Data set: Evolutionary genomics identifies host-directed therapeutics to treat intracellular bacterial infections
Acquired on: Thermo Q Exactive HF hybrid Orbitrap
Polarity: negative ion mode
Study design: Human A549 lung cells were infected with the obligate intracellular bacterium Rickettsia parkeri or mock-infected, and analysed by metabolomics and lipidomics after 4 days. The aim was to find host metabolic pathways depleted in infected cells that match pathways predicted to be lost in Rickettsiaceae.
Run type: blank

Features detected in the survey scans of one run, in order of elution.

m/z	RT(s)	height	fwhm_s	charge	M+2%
176.023	171	3.0e5	33	-	-
217.035	171	2.6e5	22	-	-
90.988	171	2.1e5	5	-	-
131.014	171	2.0e5	33	-	-
203.016	171	1.7e5	21	-	-
260.045	171	8.1e4	14	-	-
307.042	171	8.0e4	15	-	-
180.989	171	6.3e4	18	-	-
173.028	171	5.3e4	15	-	-
251.016	171	5.2e4	20	-	-
212.998	171	5.0e4	18	-	-
369.036	171	4.8e4	11	-	-
177.019	171	4.0e5	33	-	-
221.026	171	2.4e5	24	-	-
219.010	171	2.2e5	36	-	-
261.042	171	1.8e5	22	-	-
246.026	171	1.2e5	13	-	-
296.008	171	1.0e5	22	-	-
247.022	171	7.7e4	12	-	-
209.993	171	5.6e4	11	-	-
193.009	171	5.1e4	19	-	-
340.016	171	4.9e4	11	-	-
283.008	172	1.7e5	41	-	-
135.987	172	8.2e4	24	-	-
232.012	172	4.7e4	3	-	-
271.096	173	5.6e5	22	-	-
247.028	173	2.4e5	18	-	-
183.073	173	2.0e5	12	-	-
202.019	173	1.7e5	20	-	-
157.016	173	1.0e5	21	-	-
200.117	173	7.8e4	27	-	-
371.015	173	6.7e4	26	-	-
211.000	173	6.0e4	10	-	-
239.015	173	5.0e4	30	-	-
265.031	173	5.0e4	20	-	-
337.011	173	4.7e4	3	-	-
465.018	173	4.7e4	11	-	-
183.128	173	4.2e5	5	-	-
270.100	173	3.0e5	15	1	-
183.090	173	2.3e5	8	-	-
61.010	173	2.0e5	48	-	-
185.087	173	1.6e5	13	-	-
175.020	173	1.3e5	9	-	-
252.002	173	1.1e5	30	-	-
140.096	173	8.0e4	12	-	-
216.038	173	7.6e4	17	-	-
297.006	173	6.8e4	15	-	-
201.023	173	6.8e4	24	-	-
295.012	173	5.7e4	22	-	-
290.033	173	5.3e4	6	-	-
370.016	173	4.8e4	19	-	-
165.072	173	4.8e4	12	-	-
112.988	173	1.3e5	3	-	-
194.030	173	1.0e5	36	-	-
205.019	173	6.5e4	4	-	-
353.005	173	5.9e4	16	-	-
112.991	173	5.3e4	5	-	-
208.082	173	5.2e4	13	-	-
88.009	174	2.4e5	42	-	-
140.986	174	1.3e5	4	-	-
341.100	174	6.6e4	13	-	-
374.011	174	6.0e4	31	-	-
316.103	174	5.8e4	15	-	-
324.079	174	4.8e4	23	-	-
312.010	174	4.7e4	10	-	-
297.092	174	1.8e5	12	-	-
296.096	174	1.3e5	16	-	-
174.024	174	1.3e5	21	-	-
222.025	174	9.2e4	33	-	-
104.998	174	6.1e4	25	-	-
325.011	174	5.7e4	29	-	-
269.006	174	5.5e4	31	-	-
80.965	174	4.9e4	15	-	-
193.034	174	4.8e4	32	-	-
329.013	175	4.8e5	42	-	-
251.070	175	3.2e5	42	-	-
288.111	175	3.2e5	18	1	-
467.097	175	2.4e5	10	-	-
209.079	175	1.7e5	16	-	-
130.017	175	1.7e5	13	-	-
113.989	175	1.6e5	98	-	-
112.963	175	1.2e5	6	-	-
348.077	175	9.4e4	20	-	-
245.030	175	7.8e4	5	-	-
228.992	175	6.8e4	7	-	-
393.169	175	6.4e4	7	-	-
207.009	175	5.5e4	19	-	-
287.114	175	5.3e4	11	-	-
301.982	175	5.0e4	28	-	-
440.999	175	4.6e4	21	-	-
226.093	175	3.9e5	13	-	-
184.080	175	9.6e4	7	-	-
60.014	175	5.1e4	41	-	-
236.078	175	2.2e5	7	-	-
219.059	175	1.3e5	28	-	-
91.000	175	8.0e4	3	-	-
333.018	175	7.1e4	10	-	-
221.056	175	5.4e4	11	-	-
437.024	175	5.3e4	25	-	-
87.009	176	4.1e5	4	-	-
272.100	176	7.4e4	14	-	-
134.995	176	6.6e4	12	-	-
343.002	176	5.4e4	19	-	-
167.016	176	5.3e4	28	-	-
323.077	176	3.9e5	30	-	-
389.154	176	2.3e5	10	-	-
349.074	176	2.0e5	17	-	-
322.081	176	1.2e5	16	-	-
184.080	176	9.0e4	6	-	-
468.100	176	6.9e4	16	-	-
317.099	176	6.0e4	17	-	-
605.182	176	5.3e4	9	-	-
183.128	177	4.8e5	5	1	-
330.016	177	7.6e4	39	-	-
340.103	177	7.5e4	10	-	-
366.166	177	7.4e4	7	-	-
343.924	177	6.5e4	5	-	-
105.019	177	4.8e4	5	-	-
91.020	177	2.0e5	5	-	-
313.012	178	5.5e4	6	-	-
241.041	178	4.7e4	14	-	-
87.009	178	3.8e5	2	-	-
183.067	178	1.2e5	31	-	-
203.093	178	7.1e4	25	-	-
183.035	178	3.5e5	2	-	-
183.092	179	1.7e5	7	-	-
112.988	179	1.2e5	4	-	-
183.095	179	7.7e4	3	-	-
152.117	179	6.0e4	15	-	-
286.968	180	4.9e4	31	-	-
183.130	180	1.6e5	5	-	-
238.088	181	1.3e5	11	-	-
132.016	181	4.3e5	11	-	-
87.009	181	3.2e5	2	-	-
250.074	181	5.7e4	53	-	-
209.993	182	7.0e4	9	-	-
163.988	183	7.7e4	16	-	-
112.964	183	1.0e5	9	-	-
113.009	183	1.0e5	4	-	-
210.990	183	9.9e4	15	-	-
90.987	184	1.8e5	3	-	-
183.039	184	6.2e4	3	-	-
269.094	185	1.0e5	19	-	-
107.013	185	9.2e4	59	-	-
164.984	186	1.5e5	43	-	-
136.991	187	1.2e5	30	-	-
238.912	187	1.3e5	21	-	-
137.991	187	7.3e4	20	-	-
87.009	187	3.8e5	7	-	-
113.008	187	1.1e5	17	-	-
386.842	187	6.7e4	18	-	-
145.051	188	1.9e5	52	-	-
61.979	188	4.8e4	9	-	-
184.993	189	8.7e4	22	-	-
134.014	190	2.6e5	1	-	-
112.981	190	4.7e4	6	-	-
87.009	190	3.6e5	3	-	-
138.988	190	2.8e5	23	-	-
173.926	190	1.6e5	73	-	-
207.919	190	1.2e5	43	-	-
113.008	191	1.1e5	6	-	-
258.916	191	6.3e4	23	-	-
134.014	193	2.3e5	4	-	-
240.911	193	7.9e4	37	-	-
102.050	193	5.9e4	3	-	-
94.995	194	3.8e5	48	-	-
112.981	194	5.1e4	9	-	-
285.909	194	8.1e4	40	-	-
180.900	194	7.7e4	39	-	-
242.961	194	4.7e4	4	-	-
112.964	195	1.0e5	8	-	-
148.062	196	5.3e4	18	-	-
415.022	196	4.9e4	7	-	-
220.101	197	7.2e4	24	-	-
134.014	198	2.2e5	8	-	-
90.987	198	2.0e5	5	-	-
112.981	199	5.1e4	15	-	-
68.996	199	3.5e5	32	-	-
91.000	199	6.4e4	5	-	-
87.009	199	3.8e5	111	-	-
91.019	199	2.0e5	4	-	-
160.935	199	2.0e5	85	-	-
132.016	199	1.7e5	6	-	-
113.007	199	1.1e5	3	-	-
129.019	199	7.8e4	30	-	-
112.965	200	6.8e4	5	-	-
174.964	200	4.7e4	25	-	-
260.055	200	9.0e4	14	-	-
143.035	201	2.1e5	19	-	-
209.956	201	5.5e4	12	-	-
99.045	201	5.0e4	16	-	-
265.991	202	2.7e5	15	-	-
102.050	202	2.0e5	13	-	-
341.053	202	1.3e5	9	-	-
255.962	202	5.1e4	12	-	-
120.055	202	8.1e4	4	-	-
120.036	202	1.6e5	4	-	-
120.056	202	7.7e4	4	-	-
122.065	202	7.2e4	12	-	-
263.110	203	8.4e4	10	-	-
100.037	204	2.1e5	13	-	-
91.020	204	2.0e5	3	-	-
118.048	204	1.1e5	11	-	-
205.038	204	7.8e4	13	-	-
219.985	204	2.6e5	15	-	-
188.048	204	2.5e5	15	-	-
112.988	204	1.1e5	2	-	-
264.992	204	1.1e5	21	-	-
145.924	205	7.9e4	89	-	-
134.014	206	1.6e5	3	-	-
98.025	206	5.9e4	28	-	-
120.086	206	1.5e5	6	-	-
113.008	206	9.7e4	3	-	-
282.981	207	8.2e4	11	-	-
120.056	207	6.6e4	5	-	-
112.965	207	8.2e4	4	-	-
116.921	207	7.9e4	102	-	-
181.072	207	5.3e4	13	-	-
173.046	207	8.4e4	34	-	-
134.014	209	1.3e5	4	-	-
101.044	209	5.7e5	3	-	-
120.065	209	5.7e4	3	-	-
93.046	209	9.5e4	14	-	-
335.891	209	8.3e4	27	-	-
190.994	209	5.3e4	6	-	-
132.016	210	8.8e4	5	-	-
133.012	210	1.7e5	4	-	-
133.051	211	5.8e4	16	-	-
140.986	211	1.6e5	44	-	-
72.993	212	5.3e4	47	-	-
91.000	212	7.2e4	4	-	-
134.014	213	1.3e5	11	-	-
132.016	213	6.5e4	2	-	-
112.981	213	4.9e4	1	-	-
133.012	214	1.2e5	6	-	-
112.964	214	8.9e4	2	-	-
132.016	216	4.8e4	8	-	-
112.981	216	4.8e4	7	-	-
91.000	217	6.3e4	2	-	-
203.035	217	1.5e5	17	-	-
279.008	217	5.1e4	46	-	-
101.934	217	1.0e5	112	-	-
91.005	218	1.3e5	2	-	-
202.038	218	1.2e5	14	-	-
112.990	218	7.3e4	9	-	-
89.009	221	3.0e5	2	-	-
132.035	221	6.6e4	21	-	-
112.963	222	1.0e5	7	-	-
159.028	222	7.3e4	19	-	-
237.005	222	1.1e5	16	-	-
236.009	223	5.8e4	20	-	-
116.024	223	5.1e4	20	-	-
186.954	223	5.6e4	31	-	-
174.002	223	1.1e5	26	-	-
234.955	223	7.3e4	20	-	-
146.983	224	6.5e4	27	-	-
157.012	224	2.7e5	37	-	-
135.011	224	2.5e5	89	-	-
140.986	224	1.4e5	2	-	-
177.038	224	5.5e4	13	-	-
161.026	225	4.8e5	24	-	-
239.004	225	1.9e5	17	-	-
211.009	225	6.2e4	14	-	-
205.034	225	5.9e4	11	-	-
353.025	225	5.2e4	30	-	-
192.998	225	1.6e5	21	-	-
231.968	225	1.5e5	21	-	-
135.027	225	1.3e5	21	-	-
233.947	225	9.3e4	32	-	-
179.034	225	7.4e4	16	-	-
180.917	225	6.2e4	25	-	-
235.045	225	5.3e4	19	-	-
133.031	226	2.4e5	25	-	-
112.989	226	9.6e4	3	-	-
188.045	226	4.9e4	14	-	-
229.019	226	4.7e4	11	-	-
113.008	227	9.7e4	5	-	-
288.986	227	5.6e4	15	-	-
140.986	227	1.6e5	1	-	-
91.029	227	1.3e5	24	-	-
89.039	228	4.0e5	2	-	-
114.024	228	3.8e5	23	-	-
232.975	228	3.2e5	22	-	-
243.968	228	2.9e5	20	-	-
186.046	228	1.8e5	16	-	-
90.987	228	1.7e5	1	-	-
278.981	228	1.6e5	22	-	-
160.030	228	1.1e5	24	-	-
229.952	228	1.1e5	26	-	-
89.029	228	7.0e4	1	-	-
305.004	228	5.6e4	21	-	-
233.958	228	5.2e4	37	-	-
238.007	228	4.9e4	17	-	-
68.996	229	3.6e5	27	-	-
178.920	229	1.8e5	35	-	-
247.001	229	9.5e4	48	-	-
119.009	229	4.7e4	4	-	-
112.964	230	1.0e5	7	-	-
193.009	230	5.2e4	3	-	-
251.945	230	5.1e4	2	-	-
419.033	230	4.9e4	18	-	-
201.038	230	2.7e5	22	-	-
283.929	230	9.1e4	32	-	-
205.939	230	8.9e4	24	-	-
113.008	230	9.6e4	7	-	-
185.012	231	8.4e4	23	-	-
293.176	232	5.2e4	45	-	-
140.986	233	2.0e5	19	-	-
355.020	233	1.1e5	45	-	-
231.045	233	6.5e4	16	-	-
132.923	233	5.2e4	5	-	-
293.006	233	5.1e4	2	-	-
187.019	233	5.0e4	26	-	-
171.947	233	3.9e5	31	-	-
99.926	233	1.5e5	39	-	-
276.992	233	1.4e5	128	-	-
319.002	233	8.6e4	38	-	-
204.010	233	5.6e4	4	-	-
235.947	233	5.1e4	10	-	-
277.984	233	4.8e4	15	-	-
339.009	234	7.8e4	100	-	-
112.981	234	4.8e4	13	-	-
112.964	235	7.8e4	2	-	-
89.040	235	3.2e5	3	-	-
89.027	235	2.8e5	3	-	-
98.939	237	6.0e4	31	-	-
90.987	237	1.9e5	2	-	-
89.021	237	1.1e5	7	-	-
356.999	237	8.3e4	24	-	-
337.030	238	7.2e4	37	-	-
423.008	238	7.0e4	27	-	-
289.012	238	6.8e4	44	-	-
335.014	238	6.0e4	10	-	-
291.008	238	2.0e5	147	-	-
405.017	238	8.0e4	38	-	-
391.002	238	7.6e4	35	-	-
324.993	238	5.0e4	23	-	-
172.947	239	4.8e4	29	-	-
162.982	239	1.9e5	125	-	-
121.044	239	2.0e5	28	-	-
120.035	239	1.5e5	28	-	-
99.009	239	1.0e5	32	-	-
303.008	239	6.2e4	25	-	-
387.010	239	4.9e4	4	-	-
259.001	239	2.4e5	140	-	-
146.987	239	8.7e4	23	-	-
222.984	239	7.3e4	13	-	-
233.004	239	6.7e4	65	-	-
383.015	239	6.2e4	25	-	-
223.000	239	6.0e4	15	-	-
73.029	239	5.7e4	17	-	-
367.003	239	5.6e4	23	-	-
320.999	239	5.6e4	20	-	-
283.001	239	5.4e4	21	-	-
249.077	239	5.3e4	15	-	-
206.915	239	4.8e4	28	-	-
273.017	240	1.4e5	61	-	-
323.014	240	1.2e5	73	-	-
112.964	240	9.5e4	2	-	-
149.003	240	5.8e4	62	-	-
334.880	240	5.3e4	32	-	-
229.033	240	4.8e4	21	-	-
321.018	240	6.3e4	16	-	-
208.928	240	5.9e4	10	-	-
300.992	240	5.3e4	17	-	-
144.959	240	1.8e5	41	-	-
373.011	240	1.1e5	160	-	-
262.983	240	1.0e5	22	-	-
257.819	240	7.2e4	24	-	-
301.012	240	6.9e4	18	-	-
349.013	240	6.6e4	10	-	-
118.023	240	1.1e5	29	-	-
193.087	240	8.9e4	54	-	-
260.970	240	8.8e4	21	-	-
75.042	240	6.3e4	22	-	-
205.009	240	5.7e4	18	-	-
256.937	240	5.2e4	38	-	-
286.996	241	5.9e4	19	-	-
113.009	241	9.2e4	4	-	-
112.981	242	4.7e4	3	-	-
254.990	242	5.8e4	49	-	-
188.998	243	8.4e4	46	-	-
255.822	244	7.7e4	32	-	-
339.200	244	5.7e4	12	-	-
197.808	244	5.6e4	9	-	-
241.011	245	2.1e5	139	-	-
325.184	245	1.2e5	11	1	-
142.993	245	5.3e4	24	-	-
162.999	245	5.6e4	30	-	-
231.006	245	5.1e4	30	-	-
337.012	245	4.7e4	37	-	-
294.983	245	4.7e4	3	-	-
311.169	246	1.4e5	13	1	-
225.000	246	6.6e4	17	-	-
68.996	246	4.4e5	6	-	-
112.981	247	5.4e4	13	-	-
112.963	247	1.3e5	5	-	-
385.012	247	5.9e4	21	-	-
299.919	247	5.2e4	16	-	-
112.988	247	1.4e5	1	-	-
